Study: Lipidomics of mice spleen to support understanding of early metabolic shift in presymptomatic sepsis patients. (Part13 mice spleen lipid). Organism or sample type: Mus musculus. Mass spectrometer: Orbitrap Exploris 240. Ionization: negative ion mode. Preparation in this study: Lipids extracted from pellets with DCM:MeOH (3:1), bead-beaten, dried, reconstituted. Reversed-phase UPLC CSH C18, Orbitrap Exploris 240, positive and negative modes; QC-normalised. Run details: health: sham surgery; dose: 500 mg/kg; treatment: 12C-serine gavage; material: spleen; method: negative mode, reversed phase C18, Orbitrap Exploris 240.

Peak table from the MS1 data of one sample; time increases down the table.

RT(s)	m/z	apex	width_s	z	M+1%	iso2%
498	820.187	2.1e5	9	-	-	-
498	1006.428	1.9e5	9	-	-	-
498	758.190	1.6e5	7	-	-	-
498	860.492	1.3e5	8	-	-	-
498	878.123	1.1e5	8	1	87	-
499	944.457	4.4e5	9	1	52	18
499	595.099	2.8e5	7	1	58	35
499	793.169	2.8e5	7	1	77	105
499	804.470	2.2e5	9	1	51	48
499	491.359	2.2e5	10	1	39	-
499	445.084	1.9e5	7	1	38	-
499	1085.127	1.9e5	9	-	-	-
499	821.187	1.8e5	7	1	80	43
499	891.436	1.5e5	9	1	85	-
499	1074.416	1.4e5	10	-	-	-
499	876.469	8.4e5	9	1	44	-
499	882.487	4.1e5	8	1	45	14
499	636.278	3.9e5	7	1	34	-
499	938.182	2.5e5	7	-	-	-
499	757.190	1.9e5	7	-	-	-
499	1012.445	1.8e5	9	1	55	-
499	830.474	1.7e5	7	-	-	-
499	831.485	1.6e5	9	1	35	-
499	1494.032	1.6e5	6	1	70	32
499	908.487	1.5e5	9	1	64	-
499	759.188	1.3e5	7	1	52	-
500	494.106	2.8e5	27	1	24	-
500	939.180	2.5e5	7	1	51	-
500	308.908	1.6e5	52	-	-	-
500	1007.433	1.2e5	7	1	37	-
501	892.085	2.5e5	11	-	-	-
501	903.108	2.4e5	9	1	70	41
501	1086.129	1.6e5	8	1	107	80
501	866.460	1.4e5	10	-	-	-
501	1005.425	1.4e5	9	-	-	-
501	607.328	1.3e5	48	-	-	-
501	896.081	1.1e5	9	-	-	-
501	937.181	3.3e5	7	-	-	-
501	492.109	3.1e5	27	-	-	-
501	421.226	2.0e5	15	-	-	-
502	568.495	1.6e5	7	1	34	-
502	636.481	1.4e5	6	1	53	-
502	897.149	1.3e5	8	1	30	-
503	899.565	1.1e5	8	1	50	-
504	893.155	6.0e5	11	1	87	-
504	929.132	1.4e5	9	1	79	-
504	1007.149	1.3e5	11	1	69	59
505	896.152	2.2e5	9	-	-	-
505	931.133	1.5e5	8	-	-	-
505	746.580	1.2e5	12	-	-	-
505	992.072	1.2e5	9	1	74	80
506	255.822	2.3e5	48	-	-	-
506	871.570	1.5e5	9	1	46	-
507	817.157	1.9e5	11	-	-	-
507	818.158	1.6e5	11	-	-	-
507	727.108	1.2e5	10	1	69	46
508	776.521	2.3e5	9	1	52	15
508	819.156	1.4e5	10	1	52	-
508	221.889	1.4e5	42	-	-	-
508	352.853	1.2e5	3	-	-	-
509	840.575	3.9e5	10	1	50	-
509	808.510	1.7e5	11	1	56	-
510	790.537	5.7e5	9	1	48	17
510	834.526	1.4e5	11	1	62	-
510	774.534	4.7e5	13	1	24	-
510	836.541	3.8e5	9	1	48	15
510	902.483	1.8e5	12	-	-	-
510	870.483	1.3e5	11	1	49	21
510	816.575	1.1e5	11	-	-	-
511	221.842	6.1e5	52	-	-	-
511	840.516	2.7e5	13	1	50	20
511	953.122	2.2e5	9	1	92	87
511	763.568	1.9e5	16	-	-	-
512	219.845	8.7e5	53	-	-	-
512	1097.086	1.6e5	8	1	83	72
513	762.565	4.0e5	18	-	-	-
513	257.819	2.3e5	46	-	-	-
513	1116.011	1.2e5	9	1	91	-
514	1118.009	1.4e5	7	1	66	-
514	1105.982	1.2e5	17	-	-	-
515	207.837	5.1e5	49	-	-	-
515	205.840	5.0e5	50	-	-	-
515	1108.980	1.2e5	17	-	-	-
518	352.853	1.6e5	3	-	-	-
520	722.513	1.9e5	10	1	48	13
521	880.566	2.7e5	9	1	51	16
522	942.538	1.6e5	9	1	57	15
523	744.139	2.3e5	13	1	75	-
523	947.181	2.2e5	11	1	77	64
523	1107.979	1.6e5	17	-	-	-
524	209.834	1.8e5	45	-	-	-
524	1026.070	1.3e5	10	1	78	95
525	743.139	3.0e5	13	-	-	-
526	303.939	1.4e5	37	-	-	-
529	219.892	1.5e5	44	-	-	-
530	709.551	2.2e5	9	1	40	13
531	779.563	1.6e5	10	-	-	-
531	974.570	1.3e5	11	-	-	-
531	913.581	4.4e5	9	1	59	16
531	816.575	2.6e5	11	1	53	16
531	1036.541	1.4e5	9	-	-	-
531	767.541	1.3e5	9	-	-	-
532	764.523	5.1e5	17	1	52	-
532	968.554	2.3e5	10	1	64	20
533	906.584	3.9e5	11	1	60	17
533	263.889	2.0e5	46	-	-	-
533	672.497	1.1e5	9	-	-	-
534	740.523	6.3e5	11	1	54	13
534	231.918	2.0e5	54	-	-	-
535	261.892	2.9e5	47	-	-	-
535	774.544	5.2e5	10	-	-	-
535	229.921	2.6e5	53	-	-	-
535	313.968	1.2e5	56	-	-	-
536	217.866	3.1e5	53	-	-	-
536	504.135	2.6e5	21	-	-	-
536	223.839	1.2e5	51	-	-	-
537	502.137	4.5e5	19	-	-	-
537	798.544	2.7e5	9	1	51	20
537	803.105	1.3e5	9	-	-	-
537	229.874	2.6e5	59	-	-	-
537	893.154	2.5e5	8	1	85	81
537	776.321	1.2e5	5	1	33	-
538	215.868	4.6e5	55	-	-	-
538	1090.124	2.7e5	10	-	-	-
538	1131.133	1.2e5	7	1	112	109
538	421.226	2.6e5	10	-	-	-
538	930.622	2.2e5	10	1	69	-
538	1014.088	2.0e5	9	1	93	-
538	981.427	1.8e5	9	-	-	-
538	503.140	1.3e5	17	-	-	-
538	804.105	1.2e5	7	1	73	-
538	505.137	1.1e5	13	-	-	-
539	1447.036	3.4e5	7	-	-	-
539	982.428	2.4e5	10	1	50	19
539	867.435	2.1e5	9	1	87	-
539	807.485	2.0e5	11	-	-	-
539	774.324	1.2e5	7	-	-	-
539	231.871	1.2e5	23	-	-	-
539	989.449	1.2e5	10	-	-	-
539	913.439	1.2e5	7	1	63	-
540	920.457	5.7e5	10	1	48	18
540	780.471	3.0e5	10	1	47	39
540	1050.417	1.9e5	9	1	47	-
540	952.234	1.8e5	24	-	-	-
540	995.077	1.4e5	10	1	92	98
540	1468.012	1.3e5	6	1	94	56
540	936.430	1.3e5	8	1	77	-
540	874.462	1.1e5	10	-	-	-
540	1091.124	1.1e5	11	-	-	-
540	820.479	2.9e5	9	1	43	-
540	884.488	2.4e5	9	1	46	-
540	836.494	2.1e5	7	1	60	30
540	806.474	2.0e5	11	-	-	-
540	842.460	1.7e5	9	1	42	-
540	1013.088	1.6e5	9	-	-	-
540	922.578	1.5e5	12	1	52	-
540	856.494	1.2e5	9	1	47	-
540	785.509	1.1e5	9	1	48	-
541	858.486	4.3e5	10	1	50	-
541	1446.033	3.3e5	7	-	-	-
541	512.166	2.8e5	43	-	-	-
541	491.359	2.7e5	16	1	39	-
541	988.444	2.1e5	9	-	-	-
541	926.476	1.4e5	9	1	88	-
541	910.433	1.2e5	9	1	70	-
541	514.163	1.2e5	15	-	-	-
541	318.937	1.1e5	45	-	-	-
542	843.583	2.3e5	8	-	-	-
542	864.613	2.0e5	11	1	47	-
542	1448.040	1.5e5	7	-	-	-
544	1021.200	3.7e5	7	1	91	79
544	777.603	3.3e5	9	-	-	-
544	731.104	1.7e5	8	1	48	-
544	946.577	1.4e5	9	1	66	-
544	943.184	2.9e5	8	1	87	97
544	1006.123	2.6e5	7	1	82	82
544	970.203	2.4e5	7	1	89	83
544	998.085	1.1e5	11	1	96	-
546	907.207	8.6e5	10	1	83	83
546	1025.159	6.9e5	12	1	93	90
546	889.196	2.0e5	9	1	78	87
546	202.079	8.4e5	22	1	13	-
546	203.087	2.4e5	21	-	-	-
546	1456.074	2.1e5	7	1	87	44
546	667.141	1.6e5	10	-	-	-
547	752.523	6.0e5	9	-	-	-
547	880.603	3.3e5	22	-	-	-
547	951.233	2.4e5	26	-	-	-
547	461.116	1.8e5	11	-	-	-
547	981.117	1.6e5	10	1	93	107
548	953.122	5.0e5	11	1	93	-
548	766.539	3.9e5	15	-	-	-
548	878.486	3.0e5	16	1	66	-
548	790.539	2.1e5	14	1	72	-
548	946.474	1.6e5	16	1	66	-
548	863.162	1.1e5	10	-	-	-
549	816.515	6.1e5	15	1	44	-
549	753.526	2.9e5	9	-	-	-
549	239.903	1.8e5	48	-	-	-
549	970.491	1.5e5	13	1	38	-
550	976.505	5.7e5	14	1	54	17
550	1482.091	3.3e5	9	1	103	46
550	795.550	3.3e5	30	-	-	-
550	862.520	3.1e5	13	1	64	-
550	1038.476	2.3e5	14	-	-	-
550	1071.167	1.7e5	13	1	93	92
550	522.195	1.2e5	40	-	-	-
550	668.141	1.1e5	9	-	-	-
550	912.539	1.1e5	7	1	48	-
550	909.521	6.6e5	13	1	31	11
550	830.522	4.1e5	12	-	-	-
550	848.553	3.6e5	12	-	-	-
550	953.230	2.0e5	24	-	-	-
550	767.541	2.0e5	13	-	-	-
550	801.126	1.9e5	7	1	81	64
550	992.486	1.5e5	29	1	67	-
550	982.522	1.3e5	12	-	-	-
550	984.544	1.3e5	20	-	-	-
551	221.025	8.0e5	70	-	-	-
551	914.534	5.6e5	13	1	46	13
551	1037.475	2.0e5	13	-	-	-
551	924.491	1.5e5	11	1	90	80
551	1045.496	1.2e5	15	1	48	-
551	779.638	1.1e5	4	-	-	-
552	892.540	2.4e5	11	1	61	-
552	904.606	1.2e5	11	1	51	-
552	768.531	8.6e5	12	1	45	43
552	969.486	2.8e5	13	-	-	-
552	778.464	2.5e5	5	1	53	-
552	1106.464	1.7e5	15	-	-	-
552	898.495	1.5e5	14	1	78	61
552	816.601	1.1e5	11	-	-	-
553	836.519	2.8e5	13	1	50	39
553	983.537	2.3e5	11	-	-	-
553	831.525	2.1e5	11	-	-	-
553	1044.492	2.0e5	14	-	-	-
554	930.505	1.5e5	14	1	57	-
554	864.613	1.5e5	11	-	-	-
554	966.479	1.3e5	14	1	77	-
554	208.977	1.2e5	39	-	-	-
554	881.608	1.9e5	18	-	-	-
554	760.528	1.2e5	11	1	56	-
555	814.596	6.0e5	11	-	-	-
555	718.540	1.3e5	11	-	-	-
556	860.542	1.5e5	10	1	52	-
556	281.950	1.1e5	27	-	-	-
557	239.949	4.2e5	22	-	-	-
557	225.897	3.8e5	22	-	-	-
557	231.932	2.0e5	42	-	-	-
557	352.853	1.7e5	3	-	-	-
557	241.946	1.3e5	20	-	-	-
557	227.894	1.2e5	18	-	-	-
557	205.988	1.2e5	32	-	-	-
558	815.599	2.9e5	13	-	-	-
560	252.997	1.5e5	131	-	-	-
561	299.002	4.2e5	71	-	-	-
563	256.955	7.5e5	134	-	-	-
563	271.921	1.7e5	49	-	-	-
563	228.960	1.2e5	71	-	-	-
564	774.544	6.7e5	17	1	53	-
564	308.908	1.5e5	78	-	-	-
565	210.950	8.9e5	133	-	-	-
565	346.018	2.4e5	72	-	-	-
565	797.549	1.2e5	14	-	-	-
565	204.974	1.7e5	72	-	-	-
565	1065.495	1.1e5	15	-	-	-
566	804.654	1.2e5	11	-	-	-
567	724.528	9.1e5	11	-	-	-
567	935.536	5.2e5	15	-	-	-
567	821.565	2.5e5	16	-	-	-
567	863.534	1.3e5	14	-	-	-
567	796.547	2.5e5	19	-	-	-
567	995.502	1.8e5	14	1	65	-
568	794.547	5.6e5	15	-	-	-
568	1009.551	1.7e5	14	-	-	-
568	1063.489	1.6e5	16	-	-	-
569	1085.127	5.6e5	11	1	95	101
569	725.532	4.5e5	12	1	28	-
569	822.569	1.4e5	13	1	34	-
569	1002.520	4.9e5	15	1	55	-
569	1064.491	2.2e5	16	-	-	-
569	888.536	2.1e5	14	1	81	-
569	936.538	1.6e5	16	-	-	-
569	924.507	1.6e5	16	-	-	-
569	918.555	1.6e5	14	1	68	-
569	801.612	1.4e5	10	1	53	-
569	956.522	1.2e5	16	1	71	-
569	1008.537	1.1e5	18	-	-	-
570	940.549	4.6e5	16	-	-	-
570	856.537	3.0e5	15	1	49	-
570	1070.507	2.0e5	16	1	57	20
571	889.251	1.3e5	9	1	59	-
571	990.165	8.1e5	9	1	84	67
571	1010.120	1.6e5	12	-	-	-
571	1030.117	1.5e5	9	-	-	-
571	1032.120	1.3e5	10	-	-	-
571	864.531	1.1e5	14	-	-	-
572	941.553	2.2e5	15	-	-	-
572	728.523	1.2e5	10	1	46	-
572	1004.218	1.1e5	8	1	85	79
573	994.185	1.4e5	7	1	64	80
573	1018.493	1.1e5	17	1	68	-
573	1007.124	5.0e5	12	-	-	-
573	1009.123	2.8e5	12	-	-	-
573	994.176	1.3e5	8	1	67	-
574	944.184	4.6e5	10	-	-	-
574	921.150	3.6e5	10	1	78	69
574	962.079	2.5e5	9	1	58	64
574	875.144	2.5e5	10	1	73	74
574	977.171	2.0e5	10	1	78	88
574	933.214	2.0e5	9	1	72	85
574	863.162	1.6e5	10	1	86	67
574	1031.118	1.3e5	9	-	-	-
575	945.182	5.7e5	10	1	74	51
575	970.202	3.4e5	10	1	81	72
575	996.095	2.8e5	11	1	97	-
575	889.196	2.1e5	10	1	85	79
575	1008.123	4.1e5	12	-	-	-
575	960.078	1.6e5	9	-	-	-
575	982.225	1.1e5	12	-	-	-
576	1021.200	7.8e5	10	1	83	-
576	1006.124	5.9e5	12	-	-	-
576	943.184	5.3e5	10	-	-	-
576	998.093	3.2e5	10	1	64	56
576	827.628	2.4e5	9	1	49	13
576	595.100	1.4e5	12	1	48	-
577	760.528	2.4e5	10	1	50	18
577	1095.219	1.1e5	9	-	-	-
577	801.126	1.5e5	12	1	79	-
577	981.224	1.3e5	10	-	-	-
577	1096.220	1.2e5	7	-	-	-
577	1048.013	1.2e5	10	1	67	58
578	818.530	1.4e5	10	-	-	-
581	983.224	1.2e5	12	-	-	-
582	492.109	1.9e5	51	1	26	96
582	681.427	3.4e5	9	1	44	12
582	697.346	2.0e5	6	1	43	104
582	834.526	1.5e5	10	1	51	-
583	661.369	7.7e5	8	1	39	68
583	652.473	2.5e5	8	1	44	-
583	810.526	1.5e5	12	1	49	-
583	872.498	1.3e5	10	-	-	-
583	595.487	1.1e5	7	1	45	-
584	671.398	6.9e5	8	1	44	35
584	493.242	5.4e5	109	1	28	-
585	776.556	3.4e5	14	1	48	-
585	1013.089	2.3e5	8	-	-	-
585	871.580	1.7e5	13	-	-	-
585	848.498	1.4e5	12	1	54	49
585	877.214	1.1e5	8	-	-	-
586	1085.128	5.3e5	9	1	107	104
586	844.562	4.1e5	12	1	58	-
586	985.552	3.5e5	10	1	37	-
586	921.500	2.7e5	10	-	-	-
586	1015.087	2.5e5	6	1	57	30
586	461.116	2.3e5	8	1	35	-
586	926.513	2.0e5	12	1	54	42
586	743.138	1.8e5	9	1	60	59
586	912.549	1.7e5	11	-	-	-
586	297.047	1.3e5	8	-	-	-
586	1113.505	1.3e5	11	-	-	-
586	968.571	1.2e5	11	1	69	-
586	814.597	1.2e5	14	-	-	-
587	988.484	2.5e5	11	1	52	-
587	1014.089	2.3e5	8	-	-	-
587	593.122	1.9e5	8	1	59	-
587	906.555	1.7e5	12	1	55	-
587	1120.524	1.2e5	13	1	60	-
587	904.518	1.1e5	12	1	64	-
588	858.526	7.3e5	11	1	53	17
588	1052.535	2.9e5	13	1	57	-
588	990.565	2.6e5	12	1	56	22
588	997.076	1.6e5	11	-	-	-
588	984.548	6.0e5	12	-	-	-
588	920.496	4.5e5	11	-	-	-
588	924.584	1.8e5	12	-	-	-
588	938.553	1.4e5	11	1	68	-
588	888.505	1.1e5	10	1	46	-
589	960.548	1.7e5	16	1	53	-
589	995.074	1.5e5	11	-	-	-
589	1045.517	1.3e5	12	1	57	-
589	1059.566	1.2e5	11	1	49	-
589	1050.455	1.2e5	12	-	-	-
590	893.154	2.9e5	13	-	-	-
590	996.075	2.3e5	11	-	-	-
590	895.154	2.1e5	14	-	-	-
590	1114.507	1.3e5	14	1	55	-
592	992.073	3.1e5	7	1	73	74
592	898.578	2.6e5	17	1	61	-
592	998.075	1.5e5	10	-	-	-
592	984.041	2.9e5	9	1	66	-
592	1058.042	2.8e5	9	1	69	42
593	977.150	1.4e5	11	1	78	67
594	1037.119	2.8e5	9	1	81	76
594	982.043	2.5e5	9	1	88	-
594	1056.043	2.4e5	9	1	95	-
594	1027.161	2.4e5	11	1	59	34
594	820.562	1.1e5	13	-	-	-
594	963.119	3.9e5	9	1	90	84
594	1073.165	3.0e5	9	1	56	35
